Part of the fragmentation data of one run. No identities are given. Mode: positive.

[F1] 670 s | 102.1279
Top (70-100%) | 102.1301
High (30-70%) | 60.0483,60.0850
Mid (10-30%) | 58.0694,74.0986
Low (0-10%) | 57.0726,72.0834

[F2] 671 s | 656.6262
Top (70-100%) | 369.3529
Mid (10-30%) | 439.3759,656.6346
Low (0-10%) | 135.1163,161.1332,219.2132,243.1994,259.2411,309.0423,591.3752

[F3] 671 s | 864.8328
Top (70-100%) | 565.5520,591.5684,864.8315
Mid (10-30%) | 563.5352,577.5155,847.8056
Low (0-10%) | 579.5353,605.5490,619.6021

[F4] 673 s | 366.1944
Top (70-100%) | 279.0950
High (30-70%) | 88.1143
Mid (10-30%) | 366.1988
Low (0-10%) | 201.0408,201.0480,296.9215

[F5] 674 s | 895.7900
Top (70-100%) | 895.7969
Low (0-10%) | 184.0721,580.5198,594.5533,599.5052,607.5585,608.5721,622.5844,622.6045,627.5359,650.6328,756.7777,808.5490,808.5765,810.5522,810.6065,822.8042,878.7145,878.7496

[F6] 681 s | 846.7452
Top (70-100%) | 846.7437
Mid (10-30%) | 547.4733,549.4833,573.4866,575.5010,601.5196,759.5658
Low (0-10%) | 184.0739,263.2426,313.2763,551.5048,574.5089,577.5178,603.5198,661.6144,758.5586,786.6791,788.5871,788.6166,811.7077,829.6874,829.7348

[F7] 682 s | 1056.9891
Top (70-100%) | 1056.9779
Low (0-10%) | 88.1133,100.1132,149.0237,279.1605,369.3663,391.2816,391.2934,601.5125,663.6301,687.6184,687.6464,689.6509,955.8510,955.8737,971.8252,991.8712,1039.9357,1053.5690,1053.5984

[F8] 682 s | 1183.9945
Top (70-100%) | 1183.9858
High (30-70%) | 429.3703
Mid (10-30%) | 445.3666
Low (0-10%) | 503.4183,884.7593

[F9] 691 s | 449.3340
Top (70-100%) | 59.0636
Mid (10-30%) | 102.1316,366.2380
Low (0-10%) | 88.1130,251.1663,350.3285,354.9309,366.2812,388.9137,389.0584

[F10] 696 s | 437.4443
Top (70-100%) | 88.1140
High (30-70%) | 437.4420
Mid (10-30%) | 149.0246,350.2010,377.2531
Low (0-10%) | 102.1322,137.0961,150.0247,150.0432,336.1887,350.3358,354.2158,354.2383,377.2088,392.2979,402.2230,420.2964

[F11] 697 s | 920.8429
Top (70-100%) | 623.5748,920.8422
High (30-70%) | 647.6274
Mid (10-30%) | 369.3516,621.6141,647.5733
Low (0-10%) | 367.3357,535.4634,575.5021,577.5164,619.5935,835.6586,903.8138,903.8842

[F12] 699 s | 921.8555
Top (70-100%) | 648.6335
High (30-70%) | 622.6218,647.6323
Mid (10-30%) | 369.3521,370.3537,621.6169,624.5758,808.7877,881.8805,904.8743
Low (0-10%) | 536.4720,551.5056,552.5029,577.5122,619.5991,620.6086,623.5769,624.4973,676.6615,836.6374,836.6661,904.7961,904.8307,904.9235

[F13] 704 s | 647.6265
Top (70-100%) | 647.6313
Low (0-10%) | 71.0847,85.1025,257.0992,279.2328,560.3700,645.5655

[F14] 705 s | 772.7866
Top (70-100%) | 755.7586,772.7873
High (30-70%) | 475.5224
Mid (10-30%) | 184.0735
Low (0-10%) | 279.2308,298.2743,492.5490,517.4910,545.5228,571.6205

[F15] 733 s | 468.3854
Top (70-100%) | 468.3860
High (30-70%) | 283.1763
Mid (10-30%) | 451.3550
Low (0-10%) | 88.1137,89.0604,102.1293,133.0863,177.1145,381.2389,425.3378,433.3296

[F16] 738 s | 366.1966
Top (70-100%) | 279.0935
High (30-70%) | 88.1139,366.1973
Mid (10-30%) | 201.0459

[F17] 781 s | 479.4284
Top (70-100%) | 88.1138
Mid (10-30%) | 89.1169

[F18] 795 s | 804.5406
Top (70-100%) | 804.5487
High (30-70%) | 413.2653,414.2688
Mid (10-30%) | 745.4795
Low (0-10%) | 621.4831,744.4496

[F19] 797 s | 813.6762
Top (70-100%) | 813.6789
Mid (10-30%) | 184.0726
Low (0-10%) | 185.0792,795.6707

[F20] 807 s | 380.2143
Top (70-100%) | 102.1285
High (30-70%) | 279.0932,380.2152
Mid (10-30%) | 88.1144,259.9378
Low (0-10%) | 195.1218,201.0427,256.9643,285.9457,301.8749,319.8783,320.0015,338.9700,339.1570,363.2350,363.3050

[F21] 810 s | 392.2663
Top (70-100%) | 149.0236
High (30-70%) | 150.0268
Mid (10-30%) | 167.0341
Low (0-10%) | 71.0876,168.0371,279.1594,280.1623

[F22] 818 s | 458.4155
Top (70-100%) | 88.1134
High (30-70%) | 132.1383,398.2985,458.4167
Mid (10-30%) | 102.1294,375.1902,441.3036
Low (0-10%) | 173.0395,285.1646,286.1714,315.1767,371.2277,423.2731,441.2560,441.2812

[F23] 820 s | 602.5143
Top (70-100%) | 88.1130
Mid (10-30%) | 212.1205,417.2513,525.2107,537.2797
Low (0-10%) | 133.0905,385.3177,416.2482,427.3077,436.9089,439.3385,457.2336,482.1729,515.3963,525.2512,542.1768,542.2245,542.2869,555.2549,558.9804,584.3782,585.3989,585.4415

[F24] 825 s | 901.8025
Top (70-100%) | 901.7981
Mid (10-30%) | 601.5135,602.5206,604.5393
Low (0-10%) | 184.0751,263.2372,577.5195,578.5398,600.5022,603.5309,605.5373,628.5354,628.5582,759.5529,813.6428,814.6904,816.5641,816.6313,835.6594,840.5463,841.5555,842.6053,884.5859,884.7720,884.7947,898.8568,898.9517

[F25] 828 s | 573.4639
Top (70-100%) | 573.4650
Mid (10-30%) | 59.0639
Low (0-10%) | 88.1146,253.9886,355.2832,413.2652,415.2801,453.1931,513.1819,513.2411

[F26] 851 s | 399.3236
Top (70-100%) | 338.9669
Mid (10-30%) | 88.1134,199.0712,256.9638,299.1628,381.3148
Low (0-10%) | 102.1293,173.0965,180.9782,279.0571,294.9765,312.1895,319.1914,320.1988,339.1565,339.2155,382.1874

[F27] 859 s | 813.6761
Top (70-100%) | 813.6788
Mid (10-30%) | 184.0731
Low (0-10%) | 185.0770,795.6699

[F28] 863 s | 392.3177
Top (70-100%) | 149.0236
High (30-70%) | 150.0268
Mid (10-30%) | 167.0341
Low (0-10%) | 71.0878,168.0377,279.1596,280.1633

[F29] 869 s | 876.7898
Top (70-100%) | 876.7952
High (30-70%) | 577.5174,603.5325
Low (0-10%) | 575.5049,576.5069,578.5211,579.5294,602.5223,859.7742

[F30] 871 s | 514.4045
Top (70-100%) | 514.4119
High (30-70%) | 88.1137,413.2649
Low (0-10%) | 102.1280,328.2004,497.3800

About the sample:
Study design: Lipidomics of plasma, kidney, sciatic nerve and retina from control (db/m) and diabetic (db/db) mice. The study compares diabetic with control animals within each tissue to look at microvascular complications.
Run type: pooled QC
Data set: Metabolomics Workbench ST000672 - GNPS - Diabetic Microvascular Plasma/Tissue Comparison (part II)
